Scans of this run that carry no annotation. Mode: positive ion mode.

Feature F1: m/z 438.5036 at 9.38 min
"438.5046","100"
"184.0742","11"

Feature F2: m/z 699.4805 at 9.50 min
"699.4756","100"
"184.0739","38"

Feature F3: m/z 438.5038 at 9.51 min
"438.5042","100"
"214.2602","4"
"184.0720","12"

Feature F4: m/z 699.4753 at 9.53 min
"699.4768","100"
"311.2979","3"
"184.0735","27"

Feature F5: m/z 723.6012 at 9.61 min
"723.6022","100"
"721.4512","1"
"361.2743","2"
"184.0741","3"

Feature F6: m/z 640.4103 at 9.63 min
"640.4066","100"
"617.4033","5"
"478.3239","7"
"283.2683","6"
"200.1225","4"

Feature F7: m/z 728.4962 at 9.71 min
"728.4964","100"
"589.5554","5"
"447.2970","3"
"337.2755","3"
"306.2814","2"
"185.0779","4"
"184.0738","44"
"117.0925","3"

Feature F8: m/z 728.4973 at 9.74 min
"728.4965","100"
"725.4498","2"
"589.5548","5"
"563.3849","2"
"389.2508","2"
"337.2806","6"
"184.0741","33"
"184.0405","2"
"117.0928","2"

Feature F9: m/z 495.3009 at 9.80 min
"495.3007","100"
"493.2237","1"

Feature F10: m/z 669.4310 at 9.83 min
"669.4291","100"
"667.4046","21"
"646.9289","6"
"646.4207","7"
"622.0352","5"
"184.0720","17"

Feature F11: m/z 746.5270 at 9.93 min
"737.5004","6"
"709.3718","10"
"679.4530","5"
"621.4172","8"
"606.5504","6"
"605.5493","16"
"563.3762","8"
"505.3359","13"
"447.2949","10"
"429.2863","5"
"389.2509","11"
"359.2600","5"
"233.1759","6"
"185.0788","14"
"184.0745","100"
"175.1349","7"
"157.1040","5"
"117.0916","8"

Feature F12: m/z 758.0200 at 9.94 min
"758.0207","80"
"756.5052","15"
"755.4503","6"
"184.0742","100"

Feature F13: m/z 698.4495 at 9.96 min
"698.4498","100"
"676.4413","5"
"675.9420","3"
"675.4401","7"
"390.2719","2"
"311.2585","9"
"184.0753","9"

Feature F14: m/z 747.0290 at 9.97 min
"709.3755","18"
"679.4660","7"
"621.4237","6"
"606.5527","9"
"605.5530","21"
"505.3331","6"
"447.2897","8"
"445.2823","5"
"389.2531","7"
"387.2878","6"
"361.2767","8"
"359.2585","9"
"339.2902","5"
"186.0783","4"
"185.0781","10"
"184.0743","100"
"117.0932","8"
"115.0771","9"

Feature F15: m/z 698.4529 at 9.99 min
"698.4507","100"
"676.4486","4"
"675.9597","5"
"675.4398","8"
"390.2808","4"
"337.2772","4"
"312.2670","4"
"311.2570","15"
"184.0712","11"

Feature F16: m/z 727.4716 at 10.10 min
"727.4723","100"
"725.4714","3"
"704.9654","3"
"704.4727","5"
"704.4146","2"
"589.5513","2"
"589.5158","2"
"475.2805","2"
"339.2888","4"
"337.2718","7"
"184.0733","13"

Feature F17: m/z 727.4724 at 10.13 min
"727.4702","100"
"705.4711","4"
"704.9665","3"
"704.4686","5"
"649.4228","2"
"590.5564","2"
"589.5655","2"
"589.5182","2"
"339.2888","4"
"337.2721","3"
"184.0745","13"
"87.0456","2"

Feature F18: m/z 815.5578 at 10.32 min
"815.5580","100"
"677.5492","9"
"673.5085","5"
"185.0783","4"
"184.0737","89"

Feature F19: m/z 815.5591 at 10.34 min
"815.5582","100"
"678.5527","4"
"677.5492","8"
"185.0774","5"
"184.0741","92"

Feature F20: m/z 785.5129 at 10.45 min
"785.5132","34"
"783.5716","4"
"782.5700","7"
"185.0770","6"
"184.0742","100"

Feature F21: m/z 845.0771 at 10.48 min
"845.0829","100"
"843.5600","13"
"842.5734","2"
"786.5708","2"
"663.5854","2"
"563.3802","2"
"447.2935","2"
"184.0746","17"

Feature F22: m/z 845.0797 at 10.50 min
"845.0837","100"
"843.5690","9"
"843.5150","5"
"843.3438","1"
"842.6375","1"
"842.5652","2"
"841.5427","1"
"786.5660","2"
"662.5965","2"
"621.4208","1"
"563.3755","1"
"505.3398","1"
"447.2895","1"
"389.2533","2"
"184.0737","10"
"175.1329","1"

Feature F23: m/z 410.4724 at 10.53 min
"410.4744","100"
"184.0743","18"

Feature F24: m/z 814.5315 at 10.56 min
"814.5344","83"
"791.5214","5"
"264.2738","5"
"185.0761","6"
"184.0744","100"

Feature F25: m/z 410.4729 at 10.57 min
"410.4718","100"
"186.2228","4"
"184.0728","11"

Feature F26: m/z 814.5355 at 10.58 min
"814.5323","100"
"792.0266","3"
"791.5345","2"
"417.2520","3"
"185.0779","3"
"184.0742","61"

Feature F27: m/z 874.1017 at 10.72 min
"874.1022","100"
"872.5859","15"
"872.4662","1"
"795.5505","2"
"679.4671","2"
"622.4193","1"
"563.3819","2"
"389.2495","1"
"184.0731","4"
"175.1354","1"
"157.1049","1"
"99.0826","2"

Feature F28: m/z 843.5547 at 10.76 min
"843.5541","100"
"841.5873","1"
"824.5443","1"
"823.5305","1"
"822.0494","1"
"821.0551","1"
"820.5578","2"
"765.4922","2"
"707.4563","2"
"649.4146","1"
"591.3686","2"
"534.3284","1"
"533.3276","2"
"475.2879","2"
"200.1214","2"
"184.0735","4"
"87.0453","2"

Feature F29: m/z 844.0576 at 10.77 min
"844.0559","100"
"841.5795","1"
"821.5565","1"
"821.0625","2"
"820.5490","2"
"765.4930","1"
"707.4597","2"
"649.4098","2"
"591.4011","1"
"533.3250","2"
"492.3857","1"
"475.2853","3"
"417.2451","1"
"200.1203","1"
"184.0733","3"
"87.0451","2"

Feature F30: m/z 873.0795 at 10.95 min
"873.0763","100"
"871.1122","1"
"870.1020","1"
"849.5685","2"
"765.4938","3"
"707.4593","2"
"649.4117","3"
"591.3655","1"
"551.5026","1"
"533.3260","2"
"476.2904","1"
"475.2872","2"
"200.1243","2"
"184.0756","1"

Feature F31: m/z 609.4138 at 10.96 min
"609.4096","100"
"607.5346","6"
"606.4198","4"
"563.5578","4"
"447.2822","4"
"389.2499","5"
"310.3154","6"
"308.3021","6"
"282.2853","6"

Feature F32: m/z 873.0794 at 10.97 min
"873.0772","100"
"870.6001","1"
"870.2889","1"
"850.0749","2"
"849.5604","2"
"823.5588","1"
"765.4998","2"
"707.4522","2"
"649.4140","2"
"591.3682","1"
"533.3295","2"
"475.2906","1"
"417.2556","1"
"261.1695","2"
"258.1581","1"
"157.1221","1"
"87.0444","1"

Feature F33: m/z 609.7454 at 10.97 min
"609.7493","100"
"282.2798","4"

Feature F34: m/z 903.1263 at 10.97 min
"903.1228","100"
"901.6062","8"
"853.5919","2"
"795.5223","2"
"737.5217","2"
"679.4653","2"
"621.4122","1"
"603.5317","2"
"575.4985","2"
"563.3704","2"
"505.3278","2"
"186.1264","2"
"175.1351","2"
"157.1021","2"

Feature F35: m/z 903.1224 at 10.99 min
"903.1229","100"
"901.6034","6"
"679.4631","2"
"621.4127","2"
"575.5077","4"
"563.3751","1"
"505.3330","2"
"447.2972","3"
"175.1334","2"
"157.1046","2"
"117.0932","2"

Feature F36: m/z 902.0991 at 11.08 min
"902.0988","100"
"899.1306","2"
"881.5566","2"
"823.5449","2"
"765.4755","1"
"708.4479","2"
"707.4633","4"
"649.4258","2"
"603.5358","2"
"591.3641","2"
"575.4981","2"
"549.4881","1"
"533.3292","2"
"475.2938","2"
"417.2455","1"
"157.1208","1"

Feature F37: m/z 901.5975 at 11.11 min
"901.5970","100"
"899.1345","1"
"881.5964","1"
"879.1049","2"
"765.4982","2"
"707.4501","3"
"649.4099","1"
"591.3760","1"
"577.5123","2"
"576.5043","1"
"575.5029","2"
"549.4850","1"
"533.3246","2"
"475.2906","2"
"417.2499","2"
"341.1921","1"
"200.1202","2"
"87.0445","1"

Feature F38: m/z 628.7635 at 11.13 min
"628.7632","100"
"626.3043","6"
"625.3933","5"
"625.3096","7"
"513.2535","5"

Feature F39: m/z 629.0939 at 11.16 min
"629.0932","100"
"626.3903","3"

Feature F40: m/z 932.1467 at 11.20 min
"932.1456","100"
"930.6232","24"
"930.0681","2"
"575.5036","2"
"563.3906","2"
"447.2895","2"

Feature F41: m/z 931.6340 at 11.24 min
"931.6342","100"
"930.0948","2"
"929.6353","2"
"929.1383","3"
"679.4642","2"
"575.5005","2"
"505.3341","2"
"157.1234","3"

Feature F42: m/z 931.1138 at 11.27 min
"931.1178","100"
"928.8323","1"
"928.6476","1"
"928.1421","1"
"882.5772","1"
"823.5500","2"
"765.4919","2"
"707.4545","1"
"649.4137","2"
"591.3732","2"
"533.3307","3"
"475.2928","3"
"417.2477","2"
"200.1232","1"
"159.1386","1"

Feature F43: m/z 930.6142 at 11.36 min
"930.6183","100"
"928.6436","3"
"649.4228","4"
"575.5045","6"
"339.1653","3"
"157.1040","3"
"87.0453","4"

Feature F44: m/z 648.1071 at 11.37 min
"648.4421","100"
"648.1044","69"
"647.7681","13"
"647.4461","14"

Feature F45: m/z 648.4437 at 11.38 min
"648.7744","69"
"648.6696","4"
"648.4396","100"
"648.1057","98"
"647.7582","12"
"647.4296","15"

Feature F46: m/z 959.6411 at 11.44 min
"959.6361","100"
"957.6606","3"
"649.4354","3"
"533.3263","2"
"475.2843","2"
"447.2909","3"

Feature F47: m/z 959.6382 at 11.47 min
"959.6365","100"
"957.6660","2"
"823.5369","2"
"765.5011","2"
"707.4545","2"
"649.3992","2"
"591.3735","2"
"533.3300","2"
"475.2993","2"
"417.2450","2"
"302.2116","2"
"186.1266","3"
"175.1340","2"

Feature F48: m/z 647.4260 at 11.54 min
"647.7573","100"
"647.6272","10"
"647.4218","95"

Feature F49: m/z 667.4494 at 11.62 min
"667.7869","100"
"667.6341","5"
"667.4519","89"
"667.4066","62"
"667.1046","32"
"666.7700","51"

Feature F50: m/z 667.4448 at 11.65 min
"667.4499","100"
"651.4347","4"
"646.4150","2"
"475.2880","2"
"452.2791","3"

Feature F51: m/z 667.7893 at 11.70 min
"667.7878","100"
"651.4264","5"
"591.3675","2"
"496.3405","3"
"380.2419","2"

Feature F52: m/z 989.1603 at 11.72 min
"989.1611","100"
"881.5747","3"
"533.3309","3"
"475.2956","3"

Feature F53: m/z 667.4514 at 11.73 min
"667.4534","100"
"496.3350","2"

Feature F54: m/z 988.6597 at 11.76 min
"988.6574","100"
"986.6599","5"
"881.5958","5"

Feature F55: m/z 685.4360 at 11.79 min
"685.4362","100"
"683.4335","1"

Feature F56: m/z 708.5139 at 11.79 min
"708.5120","15"
"705.4609","8"
"665.4639","10"
"664.4565","55"
"663.4543","96"
"663.3417","4"
"609.3974","13"
"608.3998","34"
"607.3926","100"
"553.3387","7"
"552.3331","41"
"551.3304","90"
"496.2675","20"
"495.2681","61"
"439.2065","12"
"383.1452","5"

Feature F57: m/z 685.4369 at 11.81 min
"685.4363","100"

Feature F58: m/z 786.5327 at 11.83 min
"664.4523","8"
"663.4560","11"
"608.3918","8"
"607.3956","16"
"552.3313","6"
"551.3262","12"
"495.2634","10"
"126.0865","7"
"125.0838","43"
"124.0879","100"
"123.0914","17"

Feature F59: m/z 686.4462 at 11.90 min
"686.4472","100"
"684.4464","7"
"683.4254","6"

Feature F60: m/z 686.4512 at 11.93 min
"686.4532","100"
"683.4343","4"
"671.1193","4"

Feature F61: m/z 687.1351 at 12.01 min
"687.1361","100"
"685.4333","15"

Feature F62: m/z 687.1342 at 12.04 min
"687.1360","100"
"685.4373","11"
"670.7733","3"

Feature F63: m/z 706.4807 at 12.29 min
"706.4840","100"
"690.4797","5"

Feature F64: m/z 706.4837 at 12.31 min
"706.4808","100"
"409.2669","4"

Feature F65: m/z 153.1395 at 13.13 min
"153.1393","100"
"151.1269","5"
"137.0945","5"
"136.0902","5"
"135.0933","4"
"125.1088","6"
"123.0868","3"
"121.0753","3"
"111.0913","8"
"110.0743","7"
"109.0759","9"
"98.0854","5"
"97.0766","5"
"96.0820","9"
"94.0661","4"
"93.0461","4"

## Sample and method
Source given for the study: food metagenome
Mass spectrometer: maXis
Study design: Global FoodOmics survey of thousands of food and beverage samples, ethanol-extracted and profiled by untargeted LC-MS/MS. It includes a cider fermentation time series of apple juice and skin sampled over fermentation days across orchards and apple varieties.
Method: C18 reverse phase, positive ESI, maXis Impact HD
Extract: ethanol-water
Material: food
Study: GFOP - Food - Plate1-26;28
